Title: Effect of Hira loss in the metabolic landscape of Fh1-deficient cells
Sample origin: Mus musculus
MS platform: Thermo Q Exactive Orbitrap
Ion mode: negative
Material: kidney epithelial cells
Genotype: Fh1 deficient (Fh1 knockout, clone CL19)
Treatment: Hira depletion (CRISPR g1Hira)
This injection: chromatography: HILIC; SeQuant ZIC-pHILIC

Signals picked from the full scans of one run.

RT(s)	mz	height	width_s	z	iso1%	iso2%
509	73.029	4.7e5	121	-	-	-
509	282.034	3.8e5	37	-	-	-
509	125.900	3.0e5	23	-	-	-
509	541.072	1.5e5	18	-	-	-
509	446.086	1.5e5	32	-	-	-
509	381.103	1.3e5	10	-	-	-
509	239.024	1.2e5	10	-	-	-
509	96.009	1.1e5	49	-	-	-
509	196.098	9.8e4	46	-	-	-
509	311.134	9.2e4	9	-	-	-
510	87.009	1.0e6	86	-	-	-
510	463.095	9.8e5	20	1	17	-
510	80.965	3.7e5	71	-	-	-
510	444.087	2.4e5	33	-	-	-
510	307.085	1.6e5	36	-	-	-
510	155.002	1.4e5	36	-	-	-
510	211.134	1.2e5	10	-	-	-
510	167.054	1.1e5	7	-	-	-
510	146.083	1.0e5	9	-	-	-
510	632.257	8.2e4	41	-	-	-
511	191.068	1.1e6	16	1	7	-
511	168.050	7.2e5	156	-	-	-
511	273.121	4.2e5	13	1	14	-
511	282.099	2.6e5	84	-	-	-
511	74.024	1.9e5	6	-	-	-
511	112.052	1.3e5	46	-	-	-
511	406.173	1.1e5	20	-	-	-
511	312.146	9.4e4	28	-	-	-
512	390.145	8.7e5	42	1	17	-
512	205.053	3.1e5	47	-	-	-
512	330.123	2.0e5	38	-	-	-
512	220.793	1.4e5	45	-	-	-
512	325.185	1.4e5	30	-	-	-
512	127.052	1.2e5	46	-	-	-
512	508.220	9.4e4	15	-	-	-
512	271.119	7.9e4	37	-	-	-
513	136.992	9.7e5	55	-	-	-
513	360.012	3.7e5	36	-	-	-
513	184.109	1.4e5	31	-	-	-
513	319.071	1.2e5	34	-	-	-
513	383.117	1.1e5	10	-	-	-
513	94.038	9.5e4	12	-	-	-
515	78.919	3.7e5	35	-	-	-
515	80.917	3.6e5	5	-	-	-
515	217.039	1.3e5	20	-	-	-
515	449.168	1.2e5	18	-	-	-
515	308.058	9.7e4	39	-	-	-
515	185.093	8.5e4	39	-	-	-
515	164.083	8.3e4	67	-	-	-
516	265.149	5.5e5	47	-	-	-
516	118.055	3.1e5	12	-	-	-
516	393.134	2.5e5	7	-	-	-
516	144.111	1.7e5	26	-	-	-
516	272.115	1.5e5	14	-	-	-
516	257.067	1.4e5	52	-	-	-
516	122.033	1.2e5	5	-	-	-
516	264.161	9.9e4	5	-	-	-
516	325.156	8.4e4	42	-	-	-
517	260.981	1.1e6	46	-	-	-
517	118.056	4.5e5	13	-	-	-
517	83.014	2.1e5	53	-	-	-
517	97.030	1.7e5	9	-	-	-
517	247.138	1.0e5	8	-	-	-
517	174.077	1.0e5	24	-	-	-
517	198.078	1.0e5	6	-	-	-
518	298.097	4.6e5	17	-	-	-
518	118.046	2.8e5	17	-	-	-
518	125.900	2.8e5	24	-	-	-
518	200.054	2.6e5	15	-	-	-
518	212.055	1.6e5	14	-	-	-
518	120.038	1.4e5	7	-	-	-
518	271.083	1.1e5	44	-	-	-
518	367.075	1.0e5	23	-	-	-
519	74.025	7.7e5	15	-	-	-
519	259.092	7.1e5	9	1	6	-
519	417.189	5.0e5	42	1	31	-
519	300.131	3.8e5	17	-	-	-
519	308.116	2.3e5	10	-	-	-
519	238.128	2.2e5	8	-	-	-
519	172.143	1.9e5	58	-	-	-
519	323.080	1.8e5	9	-	-	-
519	196.029	1.5e5	9	-	-	-
519	344.151	1.4e5	3	-	-	-
519	92.022	1.3e5	8	-	-	-
519	540.229	1.1e5	8	-	-	-
519	183.039	1.0e5	8	-	-	-
519	123.009	9.8e4	21	-	-	-
520	329.140	1.1e6	13	1	12	-
520	445.084	1.0e6	33	-	-	-
520	215.057	1.0e6	173	-	-	-
520	74.530	6.2e5	15	-	-	-
520	211.084	5.8e5	14	-	-	-
520	280.104	5.6e5	13	-	-	-
520	310.130	4.1e5	50	-	-	-
520	222.062	3.6e5	48	-	-	-
520	385.117	3.6e5	25	-	-	-
520	486.165	3.5e5	13	-	-	-
520	78.919	3.4e5	18	-	-	-
520	245.096	2.6e5	8	-	-	-
520	269.104	2.4e5	69	-	-	-
520	296.114	2.3e5	49	-	-	-
520	397.117	2.1e5	7	-	-	-
520	401.077	2.0e5	13	-	-	-
520	307.095	2.0e5	16	-	-	-
520	386.183	1.5e5	51	-	-	-
520	342.135	1.4e5	21	-	-	-
520	461.161	1.4e5	6	-	-	-
520	384.121	1.3e5	18	-	-	-
520	327.109	1.2e5	20	-	-	-
520	371.127	1.1e5	9	-	-	-
520	188.057	1.0e5	8	-	-	-
520	317.125	9.8e4	9	-	-	-
521	311.110	8.9e5	15	-	-	-
521	375.155	5.8e5	12	-	-	-
521	243.088	5.5e5	60	-	-	-
521	91.778	4.3e5	28	-	-	-
521	292.017	3.7e5	17	-	-	-
521	240.088	3.2e5	68	-	-	-
521	119.048	3.1e5	16	-	-	-
521	277.034	3.0e5	35	-	-	-
521	278.982	2.8e5	44	-	-	-
521	221.119	2.4e5	483	-	-	-
521	116.929	2.3e5	67	-	-	-
521	141.003	2.2e5	44	-	-	-
521	340.071	2.2e5	9	-	-	-
521	376.093	1.9e5	16	-	-	-
521	254.104	1.8e5	61	-	-	-
521	231.088	1.7e5	29	-	-	-
521	148.041	1.5e5	60	-	-	-
521	194.119	1.5e5	26	-	-	-
521	586.243	1.4e5	13	-	-	-
521	223.029	1.4e5	8	-	-	-
521	178.018	1.2e5	9	-	-	-
521	274.178	1.2e5	12	-	-	-
521	167.054	1.2e5	35	-	-	-
521	283.083	1.1e5	5	-	-	-
521	194.083	1.0e5	25	-	-	-
521	266.152	1.0e5	38	-	-	-
523	85.029	7.4e5	15	-	-	-
523	118.058	1.7e5	12	-	-	-
523	202.072	1.6e5	13	-	-	-
523	118.043	1.4e5	9	-	-	-
523	261.984	1.3e5	7	-	-	-
523	258.099	1.2e5	13	-	-	-
523	531.185	1.1e5	9	-	-	-
523	91.529	1.0e5	21	-	-	-
524	246.058	1.0e6	5	-	-	-
524	217.048	9.2e5	5	-	-	-
524	87.009	8.8e5	13	-	-	-
524	293.011	5.5e5	5	-	-	-
524	292.073	5.0e5	7	-	-	-
524	136.863	1.8e5	9	-	-	-
524	231.051	9.8e4	9	-	-	-
524	402.089	9.2e4	16	-	-	-
525	367.087	2.1e5	21	-	-	-
525	312.113	2.0e5	9	-	-	-
525	141.092	1.3e5	9	-	-	-
525	326.125	1.3e5	43	-	-	-
525	158.044	1.1e5	15	-	-	-
526	311.169	1.3e5	38	-	-	-
526	228.052	9.1e4	13	-	-	-
527	367.082	3.3e5	28	-	-	-
527	216.088	3.2e5	50	-	-	-
527	382.104	3.1e5	18	-	-	-
527	647.248	1.5e5	9	-	-	-
527	277.109	1.0e5	15	-	-	-
527	399.132	9.5e4	7	-	-	-
527	464.096	9.5e4	7	-	-	-
527	166.046	8.9e4	10	-	-	-
527	152.072	8.9e4	14	-	-	-
527	170.046	8.6e4	9	-	-	-
527	419.204	8.6e4	20	-	-	-
527	419.156	8.5e4	14	-	-	-
528	149.046	4.1e5	51	-	-	-
528	80.917	3.7e5	15	-	-	-
528	244.120	2.9e5	43	-	-	-
528	125.025	2.9e5	37	-	-	-
528	259.083	2.4e5	50	-	-	-
528	188.093	1.7e5	43	-	-	-
528	74.991	1.4e5	68	-	-	-
528	177.041	1.2e5	20	-	-	-
528	376.138	9.1e4	14	-	-	-
529	383.101	1.1e6	25	1	15	-
529	85.029	7.2e5	8	-	-	-
529	95.014	3.2e5	43	-	-	-
529	96.978	1.2e5	12	-	-	-
529	158.054	1.1e5	10	-	-	-
529	379.126	1.0e5	7	-	-	-
529	175.025	8.5e4	15	-	-	-
529	153.017	7.9e4	9	-	-	-
531	131.035	9.1e5	59	-	-	-
531	308.099	7.9e5	20	1	14	-
531	310.115	3.3e5	7	-	-	-
531	272.115	1.4e5	8	-	-	-
531	522.200	1.1e5	14	-	-	-
531	218.079	1.0e5	6	-	-	-
531	211.002	9.0e4	9	-	-	-
531	344.151	8.8e4	13	-	-	-
532	418.173	4.2e5	47	-	-	-
532	245.067	1.7e5	53	-	-	-
